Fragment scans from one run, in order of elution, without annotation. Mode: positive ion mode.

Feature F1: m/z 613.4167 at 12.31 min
**large** 307.212 / 289.201 / 223.119 / 205.108 / 137.009 / 121.014
**small** 433.298 / 309.212 / 239.114 / 221.103 / 179.001 / 153.004

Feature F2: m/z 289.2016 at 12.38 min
**large** 205.108 / 137.009 / 121.014
**small** 289.201 / 239.113 / 223.118 / 221.103 / 171.014 / 153.004 / 138.009 / 123.011 / 122.014 / 118.998 / 104.983

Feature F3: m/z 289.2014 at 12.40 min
**large** 205.108 / 137.009 / 121.014
**small** 289.201 / 239.113 / 223.118 / 221.103 / 171.014 / 153.004 / 138.009 / 123.011 / 122.014 / 118.998 / 104.983

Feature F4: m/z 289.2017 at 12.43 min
**large** 205.108 / 137.009 / 121.014
**small** 289.202 / 239.113 / 223.118 / 221.103 / 171.014 / 153.004 / 138.009 / 123.011 / 122.014 / 118.998 / 104.983

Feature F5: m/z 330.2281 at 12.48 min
**large** 307.212 / 289.201 / 153.004 / 137.009 / 121.014
**small** 223.118 / 205.108 / 171.014 / 118.998

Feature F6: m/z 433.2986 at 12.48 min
**large** 433.297 / 197.012 / 194.996 / 180.981 / 179.001 / 164.986
**small** 263.095 / 229.002 / 213.007 / 182.994

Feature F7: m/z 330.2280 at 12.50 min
**large** 307.212 / 289.201 / 153.004 / 137.009 / 121.014
**small** 223.118 / 205.107 / 171.015

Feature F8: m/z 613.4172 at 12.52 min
**large** 307.212 / 289.201 / 223.118 / 205.108 / 121.014
**small** 433.298 / 309.212 / 239.114 / 221.103 / 179.002 / 153.004 / 137.009

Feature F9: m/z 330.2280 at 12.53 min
**large** 307.212 / 289.201 / 153.004 / 137.009 / 121.014
**small** 239.113 / 223.118 / 221.103 / 205.108 / 171.015

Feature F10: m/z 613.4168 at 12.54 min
**large** 307.212 / 290.204 / 289.202 / 223.119 / 205.108 / 137.009 / 121.014
**small** 433.299 / 309.212 / 239.114 / 221.103 / 179.002 / 153.004

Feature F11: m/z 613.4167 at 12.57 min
**large** 307.212 / 289.202 / 223.118 / 205.108 / 137.009 / 121.014
**small** 433.299 / 309.212 / 239.114 / 221.103 / 179.001 / 153.004

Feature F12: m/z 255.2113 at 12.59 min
**large** 185.133 / 173.133 / 149.046 / 133.050
**small** 239.237 / 95.086

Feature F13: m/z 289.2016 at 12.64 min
**large** 205.108 / 137.009 / 121.014
**small** 289.201 / 239.113 / 223.118 / 221.103 / 171.014 / 153.004 / 138.009 / 123.011 / 122.014 / 118.998 / 104.983

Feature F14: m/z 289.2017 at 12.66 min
**large** 205.107 / 137.009 / 121.014
**small** 289.201 / 239.113 / 223.118 / 221.102 / 171.014 / 153.004 / 138.009 / 123.011 / 122.014 / 118.998 / 104.983

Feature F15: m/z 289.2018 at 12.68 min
**large** 205.108 / 137.009 / 121.014
**small** 289.202 / 239.113 / 223.118 / 221.103 / 171.014 / 153.004 / 138.009 / 123.011 / 122.014 / 118.998 / 104.983

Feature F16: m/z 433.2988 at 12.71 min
**large** 433.298 / 197.012 / 194.997 / 180.981 / 179.001 / 164.986
**small** 249.080 / 229.002 / 214.987 / 213.007 / 210.991 / 198.991 / 182.996

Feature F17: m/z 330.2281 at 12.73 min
**large** 307.213 / 289.201 / 137.009 / 121.014
**small** 223.119 / 221.103 / 205.108 / 171.015 / 153.004

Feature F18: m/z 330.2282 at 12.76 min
**large** 307.212 / 289.202 / 137.009 / 121.014
**small** 223.119 / 205.108 / 171.014 / 153.004 / 118.998

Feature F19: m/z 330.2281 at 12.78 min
**large** 307.212 / 289.202 / 137.009 / 121.014
**small** 223.119 / 221.102 / 205.108 / 171.014 / 155.019 / 153.004 / 118.998

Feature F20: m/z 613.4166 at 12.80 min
**large** 308.214 / 307.212 / 290.204 / 289.202 / 223.119 / 205.108 / 137.009 / 121.014
**small** 433.299 / 309.212 / 239.113 / 221.103 / 206.109 / 179.002

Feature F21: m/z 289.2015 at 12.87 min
**large** 205.108 / 137.009 / 121.014
**small** 289.202 / 239.113 / 223.118 / 221.103 / 171.014 / 153.004 / 138.009 / 123.011 / 122.014 / 118.998 / 104.983

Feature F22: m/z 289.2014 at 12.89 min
**large** 205.108 / 137.009 / 121.014
**small** 289.201 / 239.114 / 223.118 / 221.103 / 171.014 / 153.004 / 138.009 / 123.011 / 122.014 / 118.998 / 104.983

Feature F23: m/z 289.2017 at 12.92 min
**large** 205.108 / 137.009 / 121.014
**small** 289.202 / 239.113 / 223.118 / 221.103 / 171.015 / 153.004 / 138.009 / 123.011 / 122.014 / 118.998 / 104.983

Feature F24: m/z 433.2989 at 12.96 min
**large** 433.298 / 197.012 / 194.996 / 180.981 / 179.001 / 164.986
**small** 249.080 / 229.002 / 213.007 / 210.992 / 198.991 / 182.996 / 173.133

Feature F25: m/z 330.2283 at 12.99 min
**large** 307.212 / 289.201 / 153.004 / 137.009 / 121.014
**small** 239.114 / 223.119 / 221.103 / 205.108 / 171.014 / 118.998

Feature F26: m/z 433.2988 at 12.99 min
**large** 433.298 / 197.012 / 194.996 / 180.981 / 179.001 / 164.986
**small** 281.106 / 263.095 / 229.002 / 214.986 / 213.007 / 210.991 / 198.991

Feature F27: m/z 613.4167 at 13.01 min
**large** 307.212 / 289.201 / 223.118 / 205.108 / 121.014
**small** 433.298 / 309.211 / 239.113 / 221.103 / 179.001 / 153.003 / 137.009

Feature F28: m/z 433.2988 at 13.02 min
**large** 433.298 / 197.012 / 194.996 / 180.981 / 179.001 / 164.986
**small** 281.105 / 249.079 / 229.002 / 214.987 / 213.007 / 210.991

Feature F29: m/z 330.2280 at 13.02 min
**large** 307.212 / 289.202 / 153.004 / 137.009 / 121.014
**small** 223.119 / 205.108 / 171.015 / 118.999

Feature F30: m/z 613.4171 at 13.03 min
**large** 307.212 / 289.201 / 223.118 / 205.108 / 121.014
**small** 433.298 / 309.211 / 239.113 / 221.103 / 179.001 / 153.004 / 137.009

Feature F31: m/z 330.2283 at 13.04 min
**large** 307.212 / 289.201 / 137.009 / 121.014
**small** 223.118 / 205.107 / 171.014 / 155.020 / 153.004 / 118.998

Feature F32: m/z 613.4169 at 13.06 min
**large** 308.214 / 307.212 / 290.203 / 289.201 / 223.118 / 205.108 / 121.014
**small** 433.298 / 309.211 / 239.113 / 221.103 / 206.109 / 179.001 / 137.009

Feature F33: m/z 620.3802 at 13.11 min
**large** 620.379 / 540.007 / 529.279 / 473.216 / 281.118 / 217.123 / 177.128 / 163.077 / 87.045
**small** 393.971 / 337.181 / 263.165

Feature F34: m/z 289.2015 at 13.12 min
**large** 205.108 / 137.009 / 121.014
**small** 289.202 / 239.113 / 223.118 / 221.103 / 171.014 / 153.004 / 138.009 / 123.011 / 122.014 / 118.998 / 104.983

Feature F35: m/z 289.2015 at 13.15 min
**large** 205.108 / 137.009 / 121.014
**small** 289.201 / 239.113 / 223.118 / 221.103 / 171.015 / 153.004 / 138.009 / 123.011 / 122.014 / 118.998 / 104.983

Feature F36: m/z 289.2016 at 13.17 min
**large** 205.108 / 137.009 / 121.014
**small** 289.202 / 239.114 / 223.119 / 221.103 / 171.014 / 153.004 / 138.009 / 123.011 / 122.014 / 118.998 / 104.983

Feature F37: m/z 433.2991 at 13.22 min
**large** 433.298 / 197.012 / 194.997 / 180.981 / 179.002 / 164.986
**small** 229.002 / 214.987 / 213.007 / 210.991 / 198.991 / 182.996

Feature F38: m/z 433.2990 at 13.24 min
**large** 433.298 / 197.012 / 194.996 / 180.980 / 179.001 / 164.986
**small** 281.105 / 263.096 / 229.002 / 214.987 / 213.007 / 210.991 / 198.991 / 182.996

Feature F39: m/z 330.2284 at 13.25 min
**large** 307.212 / 289.201 / 153.004 / 137.009 / 121.014
**small** 223.119 / 221.103 / 205.108 / 171.015 / 155.020

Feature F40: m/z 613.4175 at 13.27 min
**large** 308.214 / 307.212 / 289.201 / 223.118 / 205.108 / 121.014
**small** 433.298 / 309.211 / 239.113 / 221.103 / 179.001 / 153.004 / 137.009

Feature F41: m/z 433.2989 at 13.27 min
**large** 433.298 / 197.011 / 194.996 / 180.981 / 179.001 / 164.986
**small** 281.105 / 263.095 / 249.080 / 229.002 / 214.986 / 213.007 / 210.991 / 198.991

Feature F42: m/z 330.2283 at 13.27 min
**large** 307.212 / 289.201 / 137.009 / 121.014
**small** 223.118 / 221.103 / 205.107 / 171.015 / 155.020 / 153.004 / 118.999

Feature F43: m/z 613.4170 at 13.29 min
**large** 308.214 / 307.212 / 289.201 / 223.118 / 205.108 / 121.014
**small** 433.298 / 309.212 / 239.113 / 221.103 / 179.001 / 153.004 / 137.009

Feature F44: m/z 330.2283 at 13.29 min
**large** 307.212 / 289.201 / 153.004 / 137.009 / 121.014
**small** 223.119 / 205.108 / 171.014 / 155.020 / 118.998

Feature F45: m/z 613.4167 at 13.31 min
**large** 308.214 / 307.212 / 290.203 / 289.201 / 223.118 / 205.108 / 121.014
**small** 433.298 / 309.211 / 239.113 / 221.103 / 206.109 / 179.001 / 137.009

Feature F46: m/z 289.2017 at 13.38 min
**large** 205.108 / 137.009 / 121.014
**small** 289.202 / 239.113 / 223.118 / 221.103 / 171.014 / 153.004 / 138.009 / 123.011 / 122.014 / 118.998 / 104.983

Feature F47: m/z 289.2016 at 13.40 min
**large** 205.108 / 137.009 / 121.014
**small** 289.201 / 239.113 / 223.118 / 221.103 / 171.014 / 153.004 / 138.009 / 123.011 / 122.014 / 118.998 / 104.983

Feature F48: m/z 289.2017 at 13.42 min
**large** 205.108 / 137.009 / 121.014
**small** 289.202 / 239.113 / 223.118 / 221.103 / 171.014 / 153.004 / 138.009 / 123.011 / 122.014 / 118.998 / 104.983

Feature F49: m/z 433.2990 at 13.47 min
**large** 433.298 / 197.012 / 194.996 / 180.981 / 179.001 / 164.986
**small** 263.096 / 229.002 / 214.987 / 213.007 / 210.992

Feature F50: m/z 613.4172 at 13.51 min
**large** 308.215 / 307.212 / 290.204 / 289.202 / 223.119 / 205.108 / 121.014
**small** 433.298 / 309.212 / 239.114 / 221.103 / 179.002 / 153.004 / 137.009

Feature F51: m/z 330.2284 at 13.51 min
**large** 307.212 / 289.201 / 137.009 / 121.014
**small** 223.119 / 221.103 / 205.108 / 171.014 / 153.004 / 118.998

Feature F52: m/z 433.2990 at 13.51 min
**large** 433.298 / 197.012 / 194.996 / 180.981 / 179.001 / 164.986
**small** 249.080 / 229.001 / 214.987 / 213.007 / 210.991 / 198.991 / 182.996

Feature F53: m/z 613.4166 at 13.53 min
**large** 308.214 / 307.212 / 290.203 / 289.201 / 223.118 / 205.108 / 121.014
**small** 433.298 / 309.212 / 239.113 / 221.103 / 179.001 / 153.004 / 137.009

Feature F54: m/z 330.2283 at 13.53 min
**large** 307.212 / 289.201 / 153.004 / 137.009 / 121.014
**small** 223.119 / 205.108 / 171.015 / 118.998

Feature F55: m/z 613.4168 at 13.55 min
**large** 308.214 / 307.212 / 290.203 / 289.201 / 223.118 / 205.108 / 121.014
**small** 433.298 / 309.211 / 239.113 / 221.103 / 179.001 / 153.004 / 137.009

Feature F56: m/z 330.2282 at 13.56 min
**large** 307.212 / 289.201 / 153.004 / 137.009 / 121.014
**small** 223.118 / 205.107 / 171.014 / 118.998

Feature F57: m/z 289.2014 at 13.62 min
**large** 205.108 / 137.009 / 121.014
**small** 289.201 / 239.113 / 223.118 / 221.103 / 171.015 / 153.004 / 138.009 / 123.011 / 122.014 / 118.999 / 104.983

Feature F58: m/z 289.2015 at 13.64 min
**large** 205.108 / 137.009 / 121.014
**small** 289.202 / 239.113 / 223.118 / 221.103 / 171.014 / 153.004 / 138.009 / 123.011 / 122.014 / 118.998 / 104.983

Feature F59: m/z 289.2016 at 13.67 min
**large** 205.108 / 137.009 / 121.014
**small** 289.202 / 239.113 / 223.118 / 221.103 / 171.014 / 153.004 / 138.009 / 123.011 / 122.014 / 118.998 / 104.983

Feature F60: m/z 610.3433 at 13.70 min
**large** 307.212 / 289.202 / 205.108 / 121.014
**small** 433.299 / 239.113 / 223.118 / 221.103 / 179.002 / 137.009

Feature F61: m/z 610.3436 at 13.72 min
**large** 307.212 / 289.201 / 205.108 / 121.014
**small** 433.299 / 239.114 / 223.119 / 221.103 / 179.001 / 153.003 / 137.009

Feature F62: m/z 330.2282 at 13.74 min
**large** 307.212 / 289.201 / 153.004 / 137.009 / 121.014
**small** 223.118 / 205.108 / 171.014 / 155.019

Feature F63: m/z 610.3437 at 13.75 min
**large** 307.212 / 289.202 / 205.108 / 121.014
**small** 433.298 / 239.113 / 223.119 / 153.004 / 137.009

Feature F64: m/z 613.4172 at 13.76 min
**large** 307.212 / 289.202 / 223.118 / 205.108 / 121.014
**small** 611.344 / 433.299 / 239.114 / 221.103 / 179.002 / 153.004 / 137.009

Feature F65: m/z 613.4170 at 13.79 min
**large** 307.212 / 289.201 / 223.119 / 205.108 / 121.014
**small** 611.347 / 433.298 / 239.114 / 221.103 / 179.001 / 153.004 / 137.009

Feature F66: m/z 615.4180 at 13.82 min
**large** 307.212 / 289.202 / 223.119 / 205.108 / 137.009 / 121.014
**small** 433.298 / 239.113 / 221.102 / 179.001 / 153.004

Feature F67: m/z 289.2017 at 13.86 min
**large** 205.108 / 153.004 / 137.009 / 121.014
**small** 289.201 / 239.114 / 223.119 / 221.103 / 171.014 / 155.019 / 118.998 / 104.983

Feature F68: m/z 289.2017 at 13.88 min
**large** 205.108 / 153.004 / 137.009 / 121.014
**small** 289.202 / 239.113 / 223.118 / 221.102 / 171.015 / 155.019 / 118.999

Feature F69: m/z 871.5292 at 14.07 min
**large** 642.493 / 398.291 / 350.269 / 144.066 / 126.055
**small** 380.280 / 132.066 / 96.045

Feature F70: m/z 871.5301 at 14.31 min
**large** 642.493 / 398.291 / 350.269 / 144.066 / 126.055
**small** 380.279 / 96.045

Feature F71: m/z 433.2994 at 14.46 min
**large** 433.298 / 197.012 / 194.996 / 179.001 / 164.986
**small** 281.107 / 229.001 / 213.007 / 138.988

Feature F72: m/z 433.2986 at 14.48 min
**large** 433.298 / 229.001 / 197.012 / 194.997 / 179.002 / 164.986
**small** 311.294 / 213.007 / 138.988

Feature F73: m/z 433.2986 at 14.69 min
**large** 433.299 / 197.012 / 194.997 / 180.980 / 179.002 / 164.986
**small** 249.080 / 229.003 / 213.007 / 198.993 / 138.989

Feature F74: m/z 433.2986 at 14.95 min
**large** 433.297 / 213.007 / 197.012 / 194.996 / 180.981 / 179.001 / 164.986
**small** 263.094 / 229.002 / 138.988

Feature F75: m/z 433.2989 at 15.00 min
**large** 433.298 / 197.013 / 194.996 / 180.981 / 179.001 / 164.986
**small** 281.107 / 249.079 / 229.002 / 214.986 / 213.007 / 210.992 / 138.988

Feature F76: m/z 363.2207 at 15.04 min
**large** 363.220 / 227.023 / 211.028 / 209.013 / 197.012 / 194.996 / 193.017 / 179.001
**small** 229.002

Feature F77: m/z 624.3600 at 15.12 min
**large** 624.358 / 622.029
**small** 540.008 / 393.970

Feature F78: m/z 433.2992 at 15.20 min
**large** 433.298 / 197.012 / 194.997 / 180.981 / 179.001 / 164.986
**small** 281.106 / 263.096 / 229.002 / 213.007 / 210.991 / 198.991 / 182.996 / 138.988

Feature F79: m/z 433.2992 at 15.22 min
**large** 433.298 / 213.007 / 197.011 / 194.997 / 180.981 / 179.001 / 164.986
**small** 281.106 / 263.096 / 229.002 / 198.991 / 138.989

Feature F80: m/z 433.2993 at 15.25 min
**large** 433.298 / 197.012 / 194.996 / 180.981 / 179.001 / 164.986
**small** 281.106 / 263.096 / 229.002 / 213.008 / 210.991 / 138.988

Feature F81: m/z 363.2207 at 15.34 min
**large** 363.221 / 227.023 / 211.028 / 209.012 / 197.012 / 194.996 / 193.017 / 179.002
**small** 263.095 / 229.003 / 180.999

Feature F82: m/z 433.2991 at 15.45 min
**large** 433.298 / 197.012 / 194.997 / 180.981 / 179.001 / 164.986
**small** 281.105 / 249.080 / 229.001 / 213.007 / 210.991 / 138.989

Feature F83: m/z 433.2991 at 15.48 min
**large** 433.299 / 197.012 / 194.996 / 180.981 / 179.002 / 164.986
**small** 281.105 / 263.095 / 249.080 / 229.003 / 213.007 / 210.991 / 198.992 / 138.989

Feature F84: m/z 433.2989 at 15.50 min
**large** 433.298 / 197.012 / 194.997 / 180.981 / 179.001 / 164.986
**small** 281.105 / 249.080 / 229.002 / 213.008 / 210.992 / 198.991 / 182.997 / 138.989

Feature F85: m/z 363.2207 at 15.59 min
**large** 363.220 / 227.023 / 211.028 / 209.012 / 197.012 / 194.996 / 193.017 / 179.001
**small** 263.095 / 229.002 / 213.007 / 210.014 / 73.047

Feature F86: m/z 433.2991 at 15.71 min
**large** 433.298 / 197.012 / 194.996 / 180.981 / 179.002 / 164.986
**small** 281.107 / 263.095 / 249.080 / 229.002 / 213.008 / 210.991 / 198.991

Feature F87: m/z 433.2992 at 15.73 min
**large** 433.298 / 197.012 / 194.996 / 180.981 / 179.001 / 164.986
**small** 281.106 / 263.095 / 249.080 / 229.002 / 214.987 / 213.007 / 210.991 / 198.991

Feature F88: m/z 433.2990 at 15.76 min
**large** 433.298 / 197.012 / 194.996 / 180.981 / 179.002 / 164.986
**small** 281.105 / 263.095 / 229.002 / 214.986 / 213.007 / 210.991 / 198.991

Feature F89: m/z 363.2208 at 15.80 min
**large** 363.220 / 227.023 / 211.028 / 209.012 / 197.012 / 194.997 / 193.017 / 179.002
**small** 263.095 / 229.002 / 213.007

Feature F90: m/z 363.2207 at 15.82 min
**large** 363.220 / 227.023 / 211.028 / 209.012 / 197.012 / 194.997 / 193.017 / 179.001
**small** 263.095 / 229.002 / 213.007

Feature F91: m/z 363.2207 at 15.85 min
**large** 363.220 / 227.023 / 211.027 / 209.013 / 197.012 / 194.997 / 193.017 / 179.001
**small** 263.095 / 229.002 / 213.008

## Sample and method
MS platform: impact II
Sample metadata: run type: blank
Title: Burkholderia thailandensis-exposed Murine Airway Epithelial and Murine Macrophage Cells and Monocultures
